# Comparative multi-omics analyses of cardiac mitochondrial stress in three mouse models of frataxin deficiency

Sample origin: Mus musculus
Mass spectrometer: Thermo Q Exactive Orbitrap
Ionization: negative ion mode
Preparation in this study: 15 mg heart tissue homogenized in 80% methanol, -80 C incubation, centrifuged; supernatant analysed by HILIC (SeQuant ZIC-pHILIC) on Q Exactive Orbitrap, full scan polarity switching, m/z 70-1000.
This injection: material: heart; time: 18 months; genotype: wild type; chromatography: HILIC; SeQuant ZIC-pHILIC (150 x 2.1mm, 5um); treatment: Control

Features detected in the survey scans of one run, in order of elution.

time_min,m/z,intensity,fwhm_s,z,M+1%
12.65,416.842,4.5e4,15,-,-
12.65,115.076,4.4e4,54,-,-
12.65,185.082,4.3e4,50,-,-
12.65,130.042,3.8e4,6,-,-
12.67,156.991,3.2e5,21,-,-
12.67,298.070,3.0e5,11,-,-
12.67,245.007,1.7e5,11,-,-
12.67,198.918,9.2e4,42,-,-
12.67,308.058,9.0e4,44,-,-
12.67,127.004,7.4e4,36,-,-
12.67,392.905,7.0e4,17,-,-
12.67,236.902,6.7e4,34,-,-
12.67,175.947,4.8e4,16,-,-
12.67,396.046,4.4e4,9,-,-
12.67,73.233,3.7e4,15,-,-
12.69,420.022,2.4e5,10,-,-
12.69,586.854,2.2e5,15,-,-
12.69,122.025,1.9e5,40,-,-
12.69,268.983,1.9e5,33,-,-
12.69,134.943,1.6e5,11,-,-
12.69,444.032,1.2e5,6,-,-
12.69,221.984,9.8e4,6,-,-
12.69,273.038,9.3e4,7,-,-
12.69,133.052,8.6e4,147,-,-
12.69,236.978,6.7e4,11,-,-
12.69,182.046,3.3e4,38,-,-
12.69,880.783,3.1e4,11,-,-
12.71,398.886,1.8e5,16,-,-
12.71,194.932,1.0e5,11,-,-
12.71,154.087,1.0e5,428,-,-
12.71,316.869,5.4e4,14,-,-
12.71,455.980,4.8e4,19,-,-
12.71,140.977,4.6e4,16,-,-
12.71,292.946,4.5e4,17,-,-
12.71,176.875,3.4e4,10,-,-
12.71,80.963,3.2e4,12,-,-
12.71,232.902,3.2e4,9,-,-
12.71,187.002,2.8e4,12,-,-
12.73,294.927,3.5e5,17,-,-
12.73,195.950,1.7e5,16,-,-
12.73,194.873,1.4e5,11,-,-
12.73,195.016,1.2e5,11,-,-
12.73,190.018,1.2e5,12,-,-
12.73,576.898,1.2e5,12,-,-
12.73,338.989,1.1e5,21,-,-
12.73,782.808,7.3e4,11,-,-
12.73,110.036,5.7e4,32,-,-
12.73,397.890,4.2e4,17,-,-
12.73,172.062,4.1e4,11,-,-
12.73,159.965,3.6e4,19,-,-
12.73,100.040,3.4e4,6,-,-
12.75,112.040,2.5e5,22,-,-
12.75,478.922,1.6e5,16,-,-
12.75,302.968,5.1e4,9,-,-
12.77,334.880,3.8e5,35,-,-
12.77,552.953,7.3e4,23,-,-
12.77,254.034,5.7e4,14,-,-
12.77,154.062,4.5e4,30,-,-
12.77,238.981,3.3e4,26,-,-
12.77,130.042,3.3e4,18,-,-
12.77,443.054,3.2e4,11,-,-
12.77,320.978,2.9e4,6,-,-
12.77,804.789,2.6e4,10,-,-
12.79,261.038,2.2e5,10,-,-
12.79,359.015,1.1e5,10,-,-
12.79,519.052,9.3e4,16,-,-
12.79,287.995,7.2e4,10,-,-
12.79,405.074,7.1e4,17,-,-
12.79,260.125,4.4e4,10,-,-
12.79,652.756,4.3e4,14,-,-
12.79,204.991,4.3e4,6,-,-
12.79,128.010,3.4e4,33,-,-
12.79,194.967,3.2e4,5,-,-
12.79,674.876,2.6e4,15,-,-
12.81,137.941,1.9e5,24,-,-
12.81,175.025,8.6e4,9,-,-
12.81,177.004,5.1e4,27,-,-
12.81,706.813,4.9e4,25,-,-
12.81,364.985,4.6e4,15,-,-
12.81,198.959,4.0e4,35,-,-
12.81,387.092,3.5e4,6,-,-
12.81,257.007,2.8e4,13,-,-
12.81,220.083,2.7e4,25,-,-
12.81,451.049,2.7e4,10,-,-
12.83,610.799,3.4e5,25,-,-
12.83,154.975,1.8e5,28,-,-
12.83,289.115,9.7e4,10,-,-
12.83,201.136,5.5e4,14,-,-
12.83,380.945,5.3e4,10,-,-
12.83,216.013,5.3e4,38,-,-
12.83,184.986,5.1e4,31,-,-
12.83,177.032,2.7e4,20,-,-
12.85,178.884,1.1e5,25,-,-
12.85,252.952,7.1e4,22,-,-
12.85,94.991,4.2e4,26,-,-
12.85,226.996,2.9e4,9,-,-
12.87,560.140,4.0e4,9,-,-
12.87,296.008,3.7e4,25,-,-
12.87,137.987,3.3e4,28,-,-
12.87,210.034,3.0e4,14,-,-
12.87,359.159,2.6e4,13,-,-
12.90,170.997,1.6e5,27,-,-
12.90,145.062,1.2e5,9,-,-
12.90,96.960,1.2e5,23,-,-
12.90,221.984,9.9e4,5,-,-
12.90,136.964,5.0e4,40,-,-
12.90,417.938,3.5e4,17,-,-
12.90,195.992,3.4e4,24,-,-
12.90,193.953,3.1e4,8,-,-
12.90,139.938,3.0e4,17,-,-
12.90,160.025,2.8e4,19,-,-
12.90,176.035,2.7e4,28,-,-
12.92,241.060,1.7e5,19,-,-
12.92,356.579,6.4e4,18,-,-
12.92,378.981,3.6e4,19,-,-
12.92,366.960,2.8e4,19,-,-
12.92,396.001,2.7e4,13,-,-
12.92,199.001,2.6e4,15,-,-
12.94,476.958,8.9e4,19,-,-
12.94,574.936,8.4e4,20,-,-
12.94,608.837,7.6e4,29,-,-
12.94,234.941,6.9e4,25,-,-
12.94,432.856,5.2e4,28,-,-
12.94,672.912,3.3e4,10,-,-
12.94,143.046,3.2e4,22,-,-
12.96,197.895,1.8e5,25,1,13
12.96,136.991,5.0e4,34,-,-
12.96,314.993,4.2e4,22,-,-
12.96,150.001,3.8e4,14,-,-
12.96,354.984,2.6e4,16,-,-
12.98,289.017,4.5e4,10,-,-
12.98,100.961,3.2e4,28,-,-
12.98,204.999,2.9e4,23,-,-
12.98,177.048,2.5e4,10,-,-
13.00,629.135,9.9e4,13,1,23
13.00,387.010,8.4e4,12,-,-
13.00,714.166,6.7e4,13,-,-
13.00,304.991,5.7e4,22,-,-
13.00,152.996,5.3e4,139,-,-
13.00,198.893,5.0e4,25,-,-
13.00,222.008,4.6e4,15,-,-
13.00,130.042,3.2e4,15,-,-
13.02,289.033,1.7e5,10,-,-
13.02,510.859,1.7e5,38,-,-
13.02,163.025,1.5e5,27,-,-
13.02,194.901,8.1e4,24,-,-
13.02,400.973,4.3e4,10,-,-
13.02,294.872,3.1e4,17,-,-
13.02,119.031,3.1e4,24,-,-
13.02,161.009,2.7e4,22,-,-
13.02,339.036,2.7e4,23,-,-
13.02,215.020,2.6e4,8,-,-
13.04,254.913,3.0e5,34,-,-
13.04,240.018,1.7e5,13,-,-
13.04,250.003,1.0e5,12,-,-
13.04,532.842,9.9e4,24,-,-
13.04,171.030,6.4e4,13,-,-
13.04,632.781,4.4e4,27,-,-
13.04,302.996,3.2e4,10,-,-
13.04,177.032,3.0e4,20,-,-
13.07,103.004,3.2e5,10,-,-
13.07,242.991,1.7e5,10,-,-
13.07,172.025,1.1e5,14,-,-
13.07,319.044,2.8e4,13,-,-
13.07,112.955,2.7e4,26,-,-
13.09,352.890,3.8e4,15,-,-
13.09,406.034,3.1e4,24,-,-
13.09,187.987,3.1e4,23,-,-
13.11,307.985,7.9e4,9,-,-
13.11,330.879,4.1e4,31,-,-
13.11,425.081,3.3e4,10,-,-
13.11,394.846,2.7e4,18,-,-
13.13,166.018,2.3e5,12,-,-
13.13,434.864,1.1e5,20,-,-
13.13,534.803,7.6e4,18,-,-
13.13,412.870,4.9e4,31,-,-
13.13,414.858,4.5e4,42,-,-
13.13,454.839,4.2e4,18,-,-
13.13,436.827,3.6e4,29,-,-
13.13,458.853,3.0e4,22,-,-
13.13,504.011,2.7e4,32,-,-
13.15,336.887,7.0e4,20,-,-
13.15,428.856,4.7e4,28,-,-
13.15,272.947,4.4e4,31,-,-
13.15,112.015,4.3e4,10,-,-
13.17,124.040,2.5e5,268,-,-
13.17,298.932,3.8e4,10,-,-
13.17,160.976,2.9e4,23,-,-
13.17,260.976,2.7e4,13,-,-
13.19,137.036,1.4e5,185,-,-
13.19,630.818,5.5e4,22,-,-
13.19,150.001,3.5e4,44,-,-
13.19,119.039,3.4e4,23,-,-
13.19,728.795,3.4e4,27,-,-
13.19,163.015,2.7e4,40,-,-
13.19,356.862,2.6e4,11,-,-
13.19,652.800,2.5e4,15,-,-
13.21,133.007,3.1e5,15,-,-
13.21,92.034,2.7e4,34,-,-
13.21,163.004,2.6e4,17,-,-
